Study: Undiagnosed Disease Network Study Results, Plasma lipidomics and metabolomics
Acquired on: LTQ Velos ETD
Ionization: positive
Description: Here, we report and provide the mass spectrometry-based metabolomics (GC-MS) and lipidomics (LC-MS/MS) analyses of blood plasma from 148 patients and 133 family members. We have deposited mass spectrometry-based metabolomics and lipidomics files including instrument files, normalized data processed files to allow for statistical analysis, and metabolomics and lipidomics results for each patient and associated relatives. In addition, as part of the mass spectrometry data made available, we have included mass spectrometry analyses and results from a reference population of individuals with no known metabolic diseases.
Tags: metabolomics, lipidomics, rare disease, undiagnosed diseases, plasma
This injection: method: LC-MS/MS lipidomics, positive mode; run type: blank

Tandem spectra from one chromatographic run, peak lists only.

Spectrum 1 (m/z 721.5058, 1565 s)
397.351, 15 / 469.268, 13 / 595.294, 100 / 635.327, 7 / 636.296, 16 / 637.142, 10 / 639.314, 8 / 661.320, 17 / 663.254, 6 / 663.985, 4 / 702.538, 10 / 703.536, 24 / 704.274, 10 / 721.514, 97

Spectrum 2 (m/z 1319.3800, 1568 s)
851.657, 36 / 935.439, 36 / 1015.909, 34 / 1033.977, 83 / 1131.031, 29 / 1136.749, 59 / 1216.375, 32 / 1232.915, 71 / 1259.125, 100 / 1260.162, 29 / 1261.298, 44 / 1289.945, 56 / 1301.145, 47 / 1302.174, 55

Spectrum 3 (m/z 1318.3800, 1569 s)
1148.555, 17 / 1186.691, 23 / 1227.975, 18 / 1230.269, 17 / 1233.394, 46 / 1236.018, 43 / 1258.330, 33 / 1259.021, 14 / 1259.991, 18 / 1261.218, 15 / 1263.988, 20 / 1282.017, 28 / 1299.837, 100 / 1300.617, 24

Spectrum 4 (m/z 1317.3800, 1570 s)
675.561, 16 / 1161.057, 16 / 1171.952, 18 / 1201.412, 27 / 1220.340, 19 / 1231.900, 38 / 1232.704, 25 / 1235.340, 28 / 1256.986, 17 / 1259.178, 24 / 1260.194, 17 / 1299.143, 100 / 1300.047, 39 / 1300.902, 17

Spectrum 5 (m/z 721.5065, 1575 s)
397.368, 12 / 469.244, 5 / 483.557, 5 / 595.374, 100 / 596.386, 11 / 636.253, 23 / 639.339, 12 / 661.342, 14 / 662.130, 9 / 663.465, 24 / 664.305, 6 / 702.764, 15 / 703.633, 41 / 704.702, 13

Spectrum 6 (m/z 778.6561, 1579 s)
479.476, 2 / 493.449, 3 / 507.499, 32 / 519.514, 3 / 521.507, 8 / 533.491, 3 / 535.522, 14 / 547.599, 3 / 731.590, 7 / 743.620, 100 / 760.621, 14 / 761.655, 45 / 762.643, 3 / 763.596, 4

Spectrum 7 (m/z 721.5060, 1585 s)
397.312, 42 / 595.490, 100 / 596.508, 21 / 636.194, 89 / 637.279, 29 / 639.357, 29 / 661.325, 62 / 662.053, 22 / 663.377, 51 / 664.330, 16 / 685.979, 21 / 702.668, 61 / 703.527, 87 / 704.638, 19

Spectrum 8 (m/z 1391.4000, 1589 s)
827.767, 16 / 1044.303, 13 / 1220.204, 16 / 1259.857, 18 / 1296.241, 18 / 1306.381, 21 / 1326.194, 30 / 1330.635, 14 / 1331.485, 39 / 1334.290, 24 / 1347.301, 16 / 1361.989, 25 / 1372.864, 22 / 1373.955, 100

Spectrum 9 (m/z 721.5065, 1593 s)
397.309, 74 / 438.222, 18 / 595.347, 75 / 636.280, 58 / 637.172, 23 / 639.144, 19 / 647.545, 19 / 661.100, 43 / 663.529, 53 / 677.604, 24 / 686.992, 19 / 702.841, 86 / 703.805, 100 / 704.570, 24

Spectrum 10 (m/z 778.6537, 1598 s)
493.441, 3 / 507.417, 24 / 519.571, 2 / 521.434, 9 / 533.547, 2 / 535.461, 11 / 731.645, 6 / 743.575, 100 / 760.766, 18 / 761.616, 36 / 762.586, 4

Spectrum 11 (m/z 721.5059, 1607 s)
397.361, 50 / 595.398, 60 / 603.050, 17 / 636.405, 57 / 637.267, 17 / 647.423, 17 / 661.547, 42 / 663.031, 75 / 663.941, 39 / 676.934, 22 / 685.952, 29 / 702.792, 63 / 703.788, 100 / 704.688, 25

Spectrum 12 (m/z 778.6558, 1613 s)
507.420, 11 / 521.431, 4 / 535.429, 4 / 731.682, 7 / 743.582, 100 / 760.931, 20 / 761.629, 38 / 762.862, 5

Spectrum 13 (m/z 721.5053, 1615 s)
397.266, 35 / 566.451, 15 / 595.329, 27 / 636.368, 34 / 637.125, 16 / 639.318, 27 / 647.419, 15 / 661.597, 30 / 662.641, 19 / 663.419, 39 / 677.029, 18 / 702.729, 46 / 703.644, 100 / 704.619, 27

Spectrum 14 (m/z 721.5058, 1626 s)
397.324, 28 / 519.592, 22 / 595.337, 48 / 635.785, 28 / 636.504, 89 / 637.382, 22 / 660.517, 22 / 661.521, 60 / 663.531, 89 / 674.909, 22 / 686.799, 26 / 702.864, 100 / 703.787, 87 / 704.655, 38

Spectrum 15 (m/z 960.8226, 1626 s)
226.986, 22 / 229.002, 20 / 239.022, 32 / 243.017, 24 / 255.017, 41 / 273.028, 19 / 421.226, 27 / 437.220, 20 / 439.236, 100 / 491.304, 31 / 507.299, 19 / 655.498, 19 / 673.506, 29 / 691.518, 72

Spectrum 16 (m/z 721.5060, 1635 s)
397.252, 62 / 469.299, 25 / 595.300, 46 / 597.536, 46 / 635.705, 42 / 636.794, 72 / 639.251, 62 / 658.511, 33 / 660.959, 32 / 661.611, 44 / 663.513, 81 / 702.604, 100 / 703.631, 89 / 704.499, 41

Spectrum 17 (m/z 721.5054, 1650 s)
397.282, 7 / 595.354, 12 / 604.125, 4 / 636.277, 14 / 637.039, 9 / 639.223, 5 / 660.918, 6 / 661.596, 15 / 662.736, 6 / 663.513, 11 / 702.801, 26 / 703.774, 29 / 704.752, 12 / 721.506, 100

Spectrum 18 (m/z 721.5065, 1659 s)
397.355, 26 / 469.273, 20 / 479.345, 19 / 595.443, 44 / 636.425, 43 / 637.229, 20 / 639.267, 23 / 661.538, 60 / 662.614, 21 / 663.530, 100 / 694.687, 18 / 703.060, 45 / 703.815, 37 / 704.673, 43

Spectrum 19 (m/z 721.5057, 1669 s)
397.435, 17 / 589.587, 14 / 595.487, 70 / 636.454, 36 / 639.347, 32 / 640.318, 21 / 657.783, 14 / 660.678, 14 / 661.625, 31 / 663.306, 66 / 664.034, 24 / 677.736, 18 / 702.810, 65 / 703.787, 100

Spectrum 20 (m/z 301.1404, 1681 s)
136.961, 7 / 146.048, 9 / 171.010, 9 / 183.189, 13 / 186.112, 9 / 205.176, 7 / 213.084, 8 / 227.094, 7 / 245.193, 33 / 255.145, 8 / 259.159, 14 / 283.246, 36 / 284.309, 13 / 301.139, 100

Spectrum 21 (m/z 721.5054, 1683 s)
397.357, 30 / 469.165, 17 / 493.286, 12 / 579.227, 14 / 595.229, 52 / 636.412, 35 / 637.342, 21 / 639.326, 26 / 661.147, 35 / 661.772, 13 / 663.587, 70 / 702.674, 28 / 703.808, 100 / 704.754, 27

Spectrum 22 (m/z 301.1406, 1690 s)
157.046, 9 / 171.053, 8 / 197.096, 7 / 200.053, 7 / 201.201, 4 / 213.134, 9 / 219.043, 15 / 230.972, 4 / 240.291, 12 / 245.107, 14 / 259.002, 9 / 283.128, 43 / 284.199, 9 / 301.143, 100

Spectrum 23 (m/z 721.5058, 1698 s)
397.301, 30 / 542.320, 29 / 595.277, 66 / 635.201, 29 / 636.129, 51 / 637.009, 27 / 638.784, 30 / 639.991, 44 / 661.630, 95 / 662.700, 30 / 663.547, 52 / 702.588, 35 / 703.609, 100 / 704.581, 57

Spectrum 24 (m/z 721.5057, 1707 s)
397.290, 31 / 581.215, 50 / 595.531, 36 / 615.137, 38 / 636.108, 41 / 636.965, 63 / 639.262, 62 / 640.132, 38 / 660.765, 29 / 661.430, 52 / 663.581, 82 / 677.675, 32 / 702.842, 39 / 703.984, 100

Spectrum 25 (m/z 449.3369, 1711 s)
156.201, 10 / 285.080, 9 / 299.102, 14 / 331.162, 18 / 364.151, 25 / 367.141, 35 / 375.386, 8 / 380.762, 16 / 389.274, 59 / 390.291, 12 / 391.261, 27 / 431.355, 100 / 432.349, 28 / 438.850, 8

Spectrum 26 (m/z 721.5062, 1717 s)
397.170, 70 / 595.311, 27 / 636.250, 100 / 637.217, 48 / 639.266, 38 / 640.226, 26 / 647.834, 21 / 653.870, 28 / 661.869, 26 / 663.352, 83 / 677.625, 21 / 702.851, 43 / 703.622, 67 / 704.242, 23

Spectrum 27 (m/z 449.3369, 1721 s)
284.991, 30 / 362.315, 25 / 364.060, 21 / 365.003, 24 / 367.087, 63 / 369.164, 19 / 380.898, 46 / 389.137, 33 / 389.965, 25 / 391.229, 61 / 405.051, 23 / 431.342, 100 / 432.275, 21 / 433.145, 31

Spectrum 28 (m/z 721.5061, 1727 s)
397.331, 25 / 557.282, 29 / 633.448, 34 / 636.238, 100 / 637.140, 26 / 639.000, 30 / 639.927, 37 / 653.018, 27 / 661.301, 81 / 663.369, 56 / 685.409, 23 / 702.719, 59 / 703.681, 84 / 704.561, 38

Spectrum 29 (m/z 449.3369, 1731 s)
284.976, 51 / 299.192, 30 / 327.207, 19 / 363.912, 21 / 367.049, 61 / 368.035, 28 / 380.969, 58 / 389.162, 56 / 390.113, 35 / 391.194, 95 / 403.443, 21 / 431.324, 100 / 432.259, 42 / 441.318, 17

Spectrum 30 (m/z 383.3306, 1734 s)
157.065, 4 / 163.168, 4 / 219.275, 5 / 247.198, 6 / 253.190, 6 / 281.237, 8 / 295.185, 11 / 299.131, 4 / 301.268, 100 / 323.214, 19 / 325.176, 9 / 327.215, 6 / 365.286, 58 / 366.352, 9
